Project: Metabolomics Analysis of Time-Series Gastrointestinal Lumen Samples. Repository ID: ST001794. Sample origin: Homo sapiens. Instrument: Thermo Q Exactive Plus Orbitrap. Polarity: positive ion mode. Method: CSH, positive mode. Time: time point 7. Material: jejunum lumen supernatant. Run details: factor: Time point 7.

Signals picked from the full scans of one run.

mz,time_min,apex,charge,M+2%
744.8542,11.92,1.1e5,-,-
803.5452,11.93,1.6e5,-,-
121.0289,11.93,1.4e5,-,-
908.8671,11.93,9.7e4,-,-
130.1618,11.94,2.3e5,-,-
743.6701,11.94,2.2e5,-,-
304.2622,11.94,1.8e5,-,-
738.7141,11.94,1.7e5,-,-
750.5617,11.94,1.2e5,-,-
214.1164,11.95,1.9e5,-,-
732.6729,11.95,1.5e5,-,-
280.1637,11.95,1.4e5,-,-
566.8906,11.95,1.3e5,-,-
287.1799,11.95,1.1e5,-,-
320.2574,11.96,4.7e5,-,-
676.8665,11.96,1.7e5,-,-
334.2365,11.96,1.6e5,-,-
217.1057,11.96,1.5e5,-,-
258.1508,11.96,1.3e5,-,-
450.3430,11.96,1.2e5,-,-
140.9978,11.96,1.2e5,-,-
214.1504,11.96,6.2e5,-,-
447.9055,11.96,1.2e5,-,-
157.9911,11.96,1.1e5,-,-
429.2417,11.97,4.9e5,-,-
336.2521,11.97,3.0e5,-,-
159.0272,11.97,1.8e5,-,-
692.8370,11.97,1.7e5,-,-
158.0199,11.97,1.4e5,-,-
142.0043,11.98,4.4e5,-,-
450.3593,11.98,4.2e5,1,-
187.0624,11.98,3.2e5,-,-
530.8625,11.98,2.5e5,-,-
498.9030,11.98,2.2e5,-,-
466.3818,11.98,2.0e5,-,-
138.1283,11.98,1.9e5,-,-
490.8715,11.98,1.6e5,-,-
469.3304,11.98,1.5e5,-,-
274.8821,11.98,9.8e4,-,-
198.9575,11.98,1.3e5,-,-
